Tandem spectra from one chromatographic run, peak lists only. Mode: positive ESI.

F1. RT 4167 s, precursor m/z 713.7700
MZ = [132.1380, 133.1411, 345.2390, 580.6390, 581.6403, 582.6444]
int = [17, 6, 3, 5, 39, 100]

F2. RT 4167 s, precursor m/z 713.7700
MZ = [580.8125, 581.7744, 582.7429, 583.6271, 695.8707]
int = [18, 99, 100, 4, 4]

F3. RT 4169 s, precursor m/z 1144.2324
MZ = [501.4963, 538.5162, 552.8097, 561.4752, 564.6683, 566.7530, 580.6543, 581.6990, 582.8298, 592.6747, 669.7076, 762.6976, 891.6738, 1027.4858, 1042.0498, 1068.2583, 1093.1846, 1126.1681]
int = [10, 11, 31, 22, 100, 19, 45, 12, 12, 38, 11, 12, 16, 12, 10, 19, 11, 29]

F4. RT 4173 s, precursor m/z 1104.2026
MZ = [134.1041, 268.2999, 279.1326, 296.3301, 327.6717, 344.6798, 443.2201, 518.3357, 524.5748, 525.5782, 546.3672, 552.6056, 553.6085, 580.6371, 581.6400, 595.9796, 717.6415]
int = [2, 3, 2, 5, 2, 2, 2, 6, 96, 90, 5, 48, 47, 93, 100, 2, 2]

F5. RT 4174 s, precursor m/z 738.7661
MZ = [439.4740, 465.2306, 521.6978, 580.7290, 607.8438, 650.8857, 655.8433, 673.9695, 680.8657, 681.8577, 682.7675, 683.8724, 695.6592, 703.0859, 703.8448, 720.8674, 721.8190, 723.8884]
int = [7, 7, 7, 33, 51, 8, 8, 10, 14, 10, 13, 9, 9, 9, 30, 100, 32, 8]

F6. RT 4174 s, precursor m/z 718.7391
MZ = [184.0757, 524.7619, 577.1007, 577.7183, 660.8455, 661.7587, 662.7819, 682.9016, 683.9287, 686.8170, 699.8278, 700.8746, 701.8035]
int = [4, 2, 2, 27, 3, 4, 9, 3, 9, 5, 6, 32, 100]

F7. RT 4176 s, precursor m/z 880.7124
MZ = [197.1744, 304.3625, 526.5563, 597.6794, 598.6930, 599.6803, 600.6686, 616.7849, 768.3419, 769.0487, 782.8822, 796.8940, 845.2979, 846.0867, 853.1233, 861.9492, 863.0576, 863.8794]
int = [16, 9, 10, 25, 22, 68, 100, 11, 18, 14, 17, 12, 15, 13, 14, 21, 83, 54]

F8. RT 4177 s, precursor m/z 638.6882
MZ = [283.3134, 301.7212, 316.2846, 326.2850, 329.3515, 352.3737, 368.3513, 370.6506, 372.4498, 382.4334, 422.6724, 550.6375, 578.9261, 582.6129, 610.7411, 620.7573, 621.7058, 622.5137]
int = [11, 4, 8, 5, 17, 9, 7, 4, 3, 15, 4, 5, 6, 4, 5, 100, 19, 4]

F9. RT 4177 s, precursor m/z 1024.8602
MZ = [279.2848, 366.4509, 464.3220, 465.3238, 474.3574, 543.5848, 560.7765, 561.6285, 562.4512, 589.6492, 606.7440, 686.7480, 714.6854, 784.7451, 1006.1954, 1007.0917]
int = [6, 9, 71, 2, 2, 6, 2, 100, 3, 4, 3, 37, 20, 16, 2, 13]

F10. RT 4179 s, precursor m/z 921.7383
MZ = [552.6730, 575.6614, 576.7458, 580.7739, 598.7431, 599.7169, 600.6326, 601.7279, 602.5819, 621.7485, 622.6638, 624.6228, 626.7099, 652.6312, 886.8556, 903.0276, 903.9796, 904.9078]
int = [17, 38, 38, 57, 16, 18, 34, 11, 45, 11, 22, 16, 20, 12, 12, 13, 43, 100]

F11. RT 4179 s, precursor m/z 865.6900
MZ = [197.0788, 198.1032, 580.7372, 646.6212, 667.7087, 668.7535, 669.7812, 715.6754, 727.8105, 769.6932, 783.7950, 806.7650, 809.8617, 833.9434, 834.8473, 846.9828, 847.8881, 850.8376]
int = [100, 48, 13, 15, 14, 37, 13, 15, 12, 24, 34, 26, 38, 50, 20, 14, 49, 16]

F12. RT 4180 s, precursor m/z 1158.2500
MZ = [552.7005, 578.7297, 580.7076, 581.6930, 606.7776]
int = [12, 100, 94, 4, 18]

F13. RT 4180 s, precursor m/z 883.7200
MZ = [550.6494, 561.5823, 562.7106, 563.5676, 564.5397, 574.6589, 586.6088, 599.6927, 612.5743, 824.0031, 826.0757, 827.9172, 837.9795, 847.9296, 848.9340, 864.9680, 866.0685, 866.9087]
int = [8, 8, 10, 13, 22, 10, 7, 7, 8, 17, 8, 9, 8, 9, 11, 20, 100, 73]

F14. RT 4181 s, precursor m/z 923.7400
MZ = [129.0263, 184.0726, 357.3602, 378.3878, 403.1828, 503.3823, 580.6340, 581.6498, 696.7300, 696.9333, 918.4423]
int = [4, 100, 4, 4, 4, 5, 8, 9, 4, 4, 4]

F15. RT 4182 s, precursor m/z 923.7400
MZ = [552.7795, 553.7693, 576.7140, 577.6147, 578.4833, 580.8976, 581.7714, 600.5715, 625.8136, 836.3198, 863.9979, 864.9584, 865.8641, 878.4385, 888.9836, 904.9934, 906.0077, 906.9935]
int = [14, 24, 14, 13, 10, 37, 55, 18, 11, 11, 13, 11, 92, 11, 12, 34, 100, 53]

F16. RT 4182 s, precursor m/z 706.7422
MZ = [167.2074, 184.0424, 382.4444, 632.9435, 646.8898, 653.8241, 671.0044, 671.8633, 672.8707, 687.9553, 688.8805, 689.8567]
int = [2, 4, 3, 3, 2, 14, 5, 100, 3, 4, 23, 32]

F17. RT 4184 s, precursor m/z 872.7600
MZ = [548.6375, 549.6071, 572.6077, 573.5776, 574.6344, 575.6386, 576.6498, 577.6696, 599.6635, 600.6364, 601.6211, 602.6464, 603.6340, 687.7019, 837.9125, 854.1053, 855.0200, 855.9327]
int = [8, 8, 6, 14, 20, 26, 19, 19, 8, 13, 21, 6, 8, 6, 11, 5, 16, 100]

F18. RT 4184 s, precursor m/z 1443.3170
MZ = [817.8154, 838.8153, 840.1949, 841.8691, 848.0033, 850.1228, 852.6934, 864.9318, 869.3793, 882.1680, 955.5598, 1085.8586, 1205.8193, 1293.2263, 1364.0042, 1396.5378, 1412.6724, 1426.5946]
int = [59, 57, 65, 80, 72, 52, 63, 100, 56, 59, 52, 64, 55, 58, 66, 62, 99, 68]

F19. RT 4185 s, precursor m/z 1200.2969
MZ = [552.6890, 580.7959, 596.8042, 597.6551, 613.6277, 614.8634, 615.5643, 616.6212, 620.7281, 627.7715, 639.7571, 641.6688, 643.5799, 1073.1331, 1164.3452, 1182.0739, 1183.1250, 1200.2805]
int = [13, 60, 27, 9, 42, 9, 14, 59, 100, 9, 11, 53, 8, 9, 16, 23, 9, 36]

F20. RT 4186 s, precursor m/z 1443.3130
MZ = [664.6846, 677.7813, 839.8199, 840.8608, 855.9984, 858.8348, 863.8258, 882.8783, 903.5133, 1114.3087, 1189.7135, 1293.6812, 1371.2441, 1380.6185, 1383.5741, 1398.7506, 1424.6433, 1425.5134]
int = [46, 55, 46, 58, 85, 85, 98, 61, 75, 47, 52, 96, 51, 100, 66, 63, 90, 68]

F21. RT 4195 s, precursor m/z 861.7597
MZ = [549.6779, 561.6450, 562.7018, 563.6490, 564.6398, 588.6870, 590.6228, 591.7765, 604.7975, 605.6670, 633.6928, 805.8597, 826.3265, 827.0245, 830.1788, 843.0266, 844.0536, 844.9985]
int = [10, 12, 27, 11, 11, 13, 20, 11, 10, 16, 20, 25, 12, 14, 9, 30, 100, 78]

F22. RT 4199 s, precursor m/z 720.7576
MZ = [184.0461, 241.2124, 255.2507, 269.3290, 283.3388, 311.3247, 353.4204, 395.3315, 437.5332, 493.5016, 579.6075, 647.7095, 660.8347, 662.7794, 685.8326, 701.9998, 702.9392, 703.8322]
int = [13, 5, 4, 5, 6, 5, 7, 6, 5, 5, 11, 4, 4, 7, 35, 26, 68, 100]

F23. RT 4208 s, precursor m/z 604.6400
MZ = [247.2353, 292.3325, 294.3384, 520.7175, 529.8045, 530.7608, 534.7736, 547.7676, 548.7122, 576.8840, 585.8024, 586.7529, 587.7576]
int = [4, 7, 3, 3, 4, 5, 4, 3, 5, 27, 8, 100, 9]

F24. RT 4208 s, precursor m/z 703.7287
MZ = [184.0390, 339.3656, 340.3194, 364.2778, 365.3734, 391.3571, 619.9573, 643.9053, 644.8217, 645.7667, 646.7349, 647.8372, 661.8532, 667.7744, 671.8906, 684.8593, 685.8348, 686.8320]
int = [16, 5, 5, 20, 17, 3, 2, 5, 4, 8, 4, 5, 7, 16, 4, 12, 100, 14]

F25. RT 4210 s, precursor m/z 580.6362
MZ = [268.3060, 296.3524, 297.3217, 562.7170, 563.7674]
int = [10, 16, 4, 100, 61]

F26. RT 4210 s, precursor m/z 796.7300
MZ = [495.5253, 496.5173, 497.4947, 521.5776, 522.5721, 523.5643, 524.5546, 525.5814, 549.6343, 550.6512, 551.6147, 552.6237, 553.5909, 579.7087, 684.7981, 740.7155, 778.9277, 779.8130]
int = [7, 15, 12, 15, 53, 97, 91, 100, 12, 45, 77, 38, 43, 9, 7, 47, 19, 18]

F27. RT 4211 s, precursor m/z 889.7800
MZ = [549.6659, 550.5815, 575.6058, 607.6816, 609.7224, 621.7678, 632.5604, 633.5654, 635.7249, 815.9381, 829.2207, 830.9598, 832.0094, 854.2534, 854.9806, 871.0811, 872.0021, 873.0183]
int = [18, 12, 16, 33, 15, 16, 18, 18, 22, 12, 12, 15, 30, 12, 31, 55, 100, 46]

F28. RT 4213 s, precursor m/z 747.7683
MZ = [184.1205, 243.2579, 424.4901, 590.8116, 605.8408, 606.6880, 687.7173, 690.0536, 691.7078, 705.6763, 711.8726, 712.9784, 715.9231, 717.9244, 719.9607, 729.2069, 729.8364, 730.8881]
int = [10, 4, 3, 3, 2, 27, 10, 5, 9, 6, 12, 2, 4, 5, 5, 7, 100, 24]

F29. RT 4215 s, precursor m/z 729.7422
MZ = [390.3986, 391.3262, 449.5246, 477.4924, 505.5932, 519.6597, 533.5789, 547.7500, 561.7545, 575.7297, 589.7104, 603.7438, 645.8210, 671.8458, 673.8118, 693.8306, 710.8456, 711.8602]
int = [10, 10, 7, 8, 8, 8, 7, 7, 9, 7, 7, 8, 8, 7, 8, 9, 10, 100]

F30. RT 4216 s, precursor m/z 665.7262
MZ = [106.9053, 171.1167, 227.1789, 245.1904, 269.2973, 300.3244, 301.3295, 328.3578, 338.3766, 339.3870, 352.3934, 353.3963, 356.3878, 357.3907, 497.2706, 553.3365, 646.7253, 665.7352]
int = [1, 6, 2, 1, 1, 3, 2, 1, 1, 1, 3, 2, 13, 8, 2, 2, 2, 100]

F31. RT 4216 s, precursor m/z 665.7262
MZ = [171.1700, 227.2803, 245.1699, 300.3040, 311.2631, 339.3756, 356.4210, 552.6800, 553.5497, 607.3900, 608.6437, 609.5283, 619.8942, 629.8824, 630.7548, 646.9172, 647.8143, 648.7117]
int = [16, 10, 10, 28, 6, 5, 100, 7, 7, 6, 20, 58, 13, 6, 22, 34, 79, 41]

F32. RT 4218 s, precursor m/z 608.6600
MZ = [294.2628, 295.3381, 300.2833, 589.8712, 590.8414]
int = [6, 6, 5, 100, 33]

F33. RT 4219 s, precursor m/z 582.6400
MZ = [563.9062, 564.8793]
int = [100, 13]

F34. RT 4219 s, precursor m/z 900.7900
MZ = [575.7031, 576.6326, 599.5995, 600.6316, 601.6293, 602.6244, 603.6022, 604.6078, 605.6110, 628.6197, 629.6515, 865.8672, 882.9620, 883.9406, 884.7256]
int = [2, 2, 6, 22, 30, 31, 33, 3, 2, 3, 3, 7, 14, 100, 4]

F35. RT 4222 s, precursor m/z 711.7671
MZ = [132.1381, 580.6380, 594.6534]
int = [18, 100, 11]

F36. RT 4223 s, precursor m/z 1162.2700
MZ = [580.6381, 581.6410, 582.6448]
int = [48, 100, 48]

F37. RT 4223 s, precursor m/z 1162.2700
MZ = [580.8087, 581.7737, 582.7211, 583.4367]
int = [49, 100, 47, 2]

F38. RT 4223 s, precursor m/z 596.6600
MZ = [577.9108, 578.8792, 596.6562]
int = [47, 5, 100]

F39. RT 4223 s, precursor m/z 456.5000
MZ = [93.0110, 103.8599, 155.0299, 160.8769, 248.8212, 264.0663, 289.7856, 300.3256, 301.3289, 302.3318, 311.3477, 312.3542, 317.6747, 339.3803, 340.3828, 442.0468, 452.5508]
int = [4, 4, 4, 4, 4, 5, 4, 30, 100, 90, 9, 9, 4, 11, 16, 4, 4]

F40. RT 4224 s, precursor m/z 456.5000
MZ = [300.3177, 301.3523, 302.3214, 311.3244, 410.4679, 438.4490]
int = [22, 100, 86, 3, 4, 4]

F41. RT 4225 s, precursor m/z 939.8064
MZ = [109.1008, 175.1838, 184.0736, 200.8484, 316.9315, 400.2016, 435.3206, 470.3878, 506.5596, 537.7213, 585.2144, 637.7789, 739.8849, 851.4293, 921.9108, 931.9613]
int = [100, 48, 57, 38, 46, 40, 52, 40, 43, 44, 44, 48, 44, 50, 70, 45]

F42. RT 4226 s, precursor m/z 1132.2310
MZ = [268.2986, 296.3303, 324.3619, 352.3933, 534.5984, 552.6061, 562.6249, 580.6377]
int = [3, 24, 6, 4, 4, 98, 5, 100]

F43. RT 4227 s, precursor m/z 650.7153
MZ = [153.1258, 282.3107, 295.3361, 296.3686, 300.3554, 310.3521, 314.3871, 323.3575, 324.3880, 326.4020, 368.3743, 370.3557, 384.3536, 590.7214, 631.7603, 632.8479, 633.8096]
int = [3, 11, 21, 10, 100, 46, 3, 18, 3, 3, 13, 20, 3, 4, 6, 88, 81]

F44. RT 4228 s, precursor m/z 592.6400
MZ = [574.7717]
int = [100]

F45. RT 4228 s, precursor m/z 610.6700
MZ = [352.6703, 353.7051, 592.0557]
int = [11, 15, 100]

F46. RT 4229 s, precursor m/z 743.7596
MZ = [281.2633, 351.3093, 379.3311, 407.4000, 449.4190, 463.4710, 477.5092, 491.5703, 505.5599, 533.6385, 631.7562, 645.6566, 685.8488, 687.7562, 697.8065, 707.8458, 724.8796, 725.8606]
int = [5, 7, 5, 6, 7, 6, 6, 6, 6, 6, 5, 5, 7, 6, 5, 8, 6, 100]

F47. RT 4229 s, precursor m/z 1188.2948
MZ = [580.7998, 581.7596, 594.8008, 608.7798, 609.6298]
int = [90, 4, 11, 100, 4]

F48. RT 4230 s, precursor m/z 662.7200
MZ = [350.4005, 356.3857, 564.8233, 604.8641, 627.8430, 643.7744, 644.8352, 645.8704]
int = [9, 100, 24, 6, 10, 9, 65, 42]

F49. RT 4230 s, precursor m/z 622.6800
MZ = [267.3214, 282.3484, 296.3222, 300.3554, 310.3147, 323.3460, 328.3191, 338.3972, 354.4231, 356.4269, 366.3785, 574.8166, 577.7474, 592.7285, 603.8777, 604.8178]
int = [16, 16, 13, 64, 11, 20, 6, 21, 17, 83, 10, 7, 5, 47, 28, 100]

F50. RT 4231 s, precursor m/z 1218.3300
MZ = [608.6685, 609.6723, 610.6757]
int = [52, 100, 50]

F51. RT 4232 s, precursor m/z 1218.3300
MZ = [608.9353, 609.8981, 610.7628, 611.5614]
int = [51, 100, 50, 2]

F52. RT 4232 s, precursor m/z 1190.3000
MZ = [296.3300, 580.6375, 581.6406, 582.6443, 591.6606, 595.6553, 608.6683, 609.6722, 610.6758]
int = [3, 51, 93, 47, 3, 4, 46, 100, 53]

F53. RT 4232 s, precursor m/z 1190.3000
MZ = [580.7820, 581.8086, 582.8016, 595.8024, 608.8878, 609.8455, 610.7841]
int = [45, 90, 43, 2, 44, 100, 52]

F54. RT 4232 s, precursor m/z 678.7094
MZ = [323.3615, 324.1921, 659.8315, 660.8754, 661.8651]
int = [100, 2, 2, 8, 5]

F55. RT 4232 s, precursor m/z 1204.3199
MZ = [282.3147, 283.3175, 296.3301, 297.3334, 338.3775, 339.3809, 352.3926, 353.3957, 576.6434, 577.6459, 578.6464, 591.6622, 594.6531, 595.6566, 596.6593, 608.6683, 609.6722, 610.6754]
int = [8, 6, 15, 11, 5, 3, 18, 12, 4, 6, 4, 6, 50, 96, 49, 46, 100, 48]

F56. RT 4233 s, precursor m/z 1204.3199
MZ = [594.8176, 595.7983, 596.8347, 608.8580, 609.8865, 610.8796]
int = [53, 95, 50, 49, 100, 53]

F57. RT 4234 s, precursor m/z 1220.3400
MZ = [296.3320, 297.3340, 353.3961, 592.6627, 608.6702, 609.6721, 610.6754, 611.6788, 612.6819]
int = [3, 3, 3, 2, 13, 64, 100, 67, 16]

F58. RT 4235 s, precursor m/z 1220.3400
MZ = [608.8398, 609.8159, 610.7699, 611.7607, 612.7451]
int = [16, 64, 100, 64, 18]

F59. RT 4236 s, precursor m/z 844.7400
MZ = [545.6562, 547.6987, 549.5784, 573.6812, 575.6190, 601.6411, 608.8423, 609.8605, 659.7445, 788.7728, 826.0374, 827.0360, 827.9082]
int = [2, 4, 2, 5, 13, 3, 100, 2, 10, 2, 3, 10, 6]

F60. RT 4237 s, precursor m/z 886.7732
MZ = [339.3695, 561.5326, 563.7372, 573.5705, 575.7129, 577.6268, 587.6462, 588.5492, 589.6417, 599.6846, 601.7938, 603.7450, 613.7496, 615.6720, 851.9465, 868.0817, 869.2800, 869.9563]
int = [3, 10, 5, 6, 20, 11, 85, 3, 83, 3, 73, 9, 4, 31, 14, 3, 10, 100]

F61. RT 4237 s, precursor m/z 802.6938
MZ = [184.1203, 524.6404, 545.5717, 546.5619, 552.6083, 573.6965, 574.6787, 578.7920, 608.8194, 661.6918, 742.7278, 745.8400, 746.9689, 757.0052, 774.8523, 784.2417, 784.9326, 785.9869]
int = [3, 8, 19, 41, 3, 9, 23, 4, 100, 4, 4, 6, 64, 3, 3, 8, 48, 6]

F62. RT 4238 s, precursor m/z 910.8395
MZ = [537.7041, 577.5994, 587.5717, 589.6608, 591.6862, 601.7656, 611.7611, 613.7655, 615.6614, 625.6201, 637.7383, 641.6970, 651.6560, 853.0769, 875.9290, 892.1393, 893.1069, 893.8866]
int = [7, 37, 10, 31, 11, 11, 33, 5, 4, 4, 36, 7, 21, 4, 100, 5, 19, 40]

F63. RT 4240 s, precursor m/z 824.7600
MZ = [523.6057, 524.5890, 525.5508, 526.3165, 549.5830, 550.6304, 551.6152, 552.6212, 553.7069, 577.6461, 578.7878, 579.7611, 807.1595, 807.8916]
int = [29, 85, 85, 3, 23, 83, 100, 22, 19, 17, 69, 94, 5, 28]

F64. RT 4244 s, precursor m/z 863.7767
MZ = [95.0852, 109.1014, 197.0803, 220.0616, 224.7973, 257.1804, 270.0632, 289.2527, 324.2452, 377.1453, 475.2176, 477.8560, 525.4563, 598.6617, 620.6312, 807.6801, 828.2558, 844.9219]
int = [59, 69, 56, 43, 41, 42, 40, 53, 43, 39, 37, 43, 37, 41, 39, 100, 40, 67]

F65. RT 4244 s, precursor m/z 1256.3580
MZ = [597.8903, 608.9207, 616.7709, 617.7155, 641.7565, 643.7762, 648.8484, 667.6273, 669.6985, 670.7367, 693.8194, 694.6839, 695.7084, 697.8827, 698.8170, 990.0980, 1200.1447, 1238.1860]
int = [7, 21, 9, 7, 11, 6, 100, 5, 42, 24, 6, 9, 8, 18, 5, 5, 6, 19]

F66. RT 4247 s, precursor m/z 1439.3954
MZ = [371.1747, 538.5397, 590.6155, 615.6398, 833.1736, 853.0736, 853.7566, 854.7885, 880.1238, 1100.9879, 1157.0955, 1158.4912, 1217.4131, 1248.7416, 1310.2600, 1380.8424, 1422.7758, 1423.4210]
int = [6, 10, 8, 4, 100, 16, 6, 7, 12, 10, 11, 7, 14, 7, 12, 4, 5, 5]

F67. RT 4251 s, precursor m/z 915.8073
MZ = [576.7280, 577.6558, 591.8625, 603.7323, 605.7552, 614.6141, 615.6866, 616.7504, 631.7848, 632.6295, 641.9379, 856.1127, 859.9583, 870.0784, 880.0928, 897.2129, 898.1198, 899.0842]
int = [11, 12, 8, 7, 9, 7, 20, 13, 7, 7, 7, 9, 22, 6, 12, 88, 100, 45]

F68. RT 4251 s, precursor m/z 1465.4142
MZ = [444.4544, 577.7737, 608.9331, 640.7321, 658.7773, 837.7789, 857.1102, 878.6139, 880.6801, 904.9353, 906.1741, 1084.9005, 1128.3020, 1262.1506, 1320.1188, 1353.4833, 1362.4310, 1448.4365]
int = [24, 16, 59, 23, 19, 21, 29, 27, 64, 22, 22, 28, 17, 27, 21, 32, 23, 100]

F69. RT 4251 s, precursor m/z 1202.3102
MZ = [120.9058, 210.0964, 266.0880, 321.3992, 500.7209, 538.3668, 586.1957, 594.6531, 595.6562, 608.6688, 609.6709, 654.6077, 788.1992, 818.5611, 908.8873, 1059.5168, 1101.6719, 1191.3489]
int = [5, 7, 5, 5, 5, 6, 5, 86, 98, 100, 96, 6, 6, 6, 6, 7, 5, 6]

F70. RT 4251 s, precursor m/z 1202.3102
MZ = [594.7473, 595.7589, 596.7677, 608.8236, 609.8342, 610.6650]
int = [93, 90, 2, 85, 100, 2]

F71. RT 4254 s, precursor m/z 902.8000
MZ = [575.7141, 576.6097, 577.6550, 578.6174, 579.7023, 601.6570, 602.6685, 603.6604, 604.6471, 605.6407, 629.6887, 630.7260, 631.7172, 867.9709, 885.1187, 885.9473, 886.7701]
int = [5, 14, 12, 4, 2, 25, 79, 100, 46, 51, 3, 11, 13, 11, 9, 98, 3]

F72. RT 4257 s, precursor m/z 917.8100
MZ = [549.6252, 550.6189, 575.7560, 577.6837, 578.6403, 603.7896, 635.7337, 649.8516, 660.8001, 661.7475, 662.7213, 663.7485, 857.9740, 861.9678, 875.9167, 899.1887, 900.0338, 900.9753]
int = [24, 25, 31, 26, 20, 24, 37, 18, 30, 52, 32, 29, 26, 45, 21, 37, 100, 39]

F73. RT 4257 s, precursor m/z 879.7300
MZ = [571.6664, 575.6409, 577.6093, 578.6870, 579.5959, 580.6387, 597.6794, 598.6772, 599.6542, 601.6802, 603.7708, 606.7153, 623.6854, 625.6232, 651.6575, 823.9229, 862.0029, 862.9352]
int = [5, 8, 7, 4, 4, 5, 100, 4, 32, 4, 5, 3, 28, 39, 4, 10, 4, 5]

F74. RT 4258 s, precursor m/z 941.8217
MZ = [579.6053, 590.6493, 639.6688, 640.6628, 641.6271, 643.5330, 659.6549, 687.7279, 829.8236, 881.1404, 881.9382, 884.0768, 885.9166, 906.0579, 910.0684, 923.0897, 924.0262, 924.9019]
int = [5, 5, 5, 5, 6, 4, 9, 6, 9, 5, 8, 7, 47, 15, 4, 43, 100, 49]

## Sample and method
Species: Homo sapiens
Acquired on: LTQ Orbitrap Velos
Study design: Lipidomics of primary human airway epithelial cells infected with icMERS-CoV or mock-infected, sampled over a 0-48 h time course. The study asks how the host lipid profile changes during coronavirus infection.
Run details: time: 48 h; material: primary human airway epithelial cells; method: lipidomics LC-MS/MS positive mode, HSS T3 column, LTQ Orbitrap Velos; treatment: mock infection
Data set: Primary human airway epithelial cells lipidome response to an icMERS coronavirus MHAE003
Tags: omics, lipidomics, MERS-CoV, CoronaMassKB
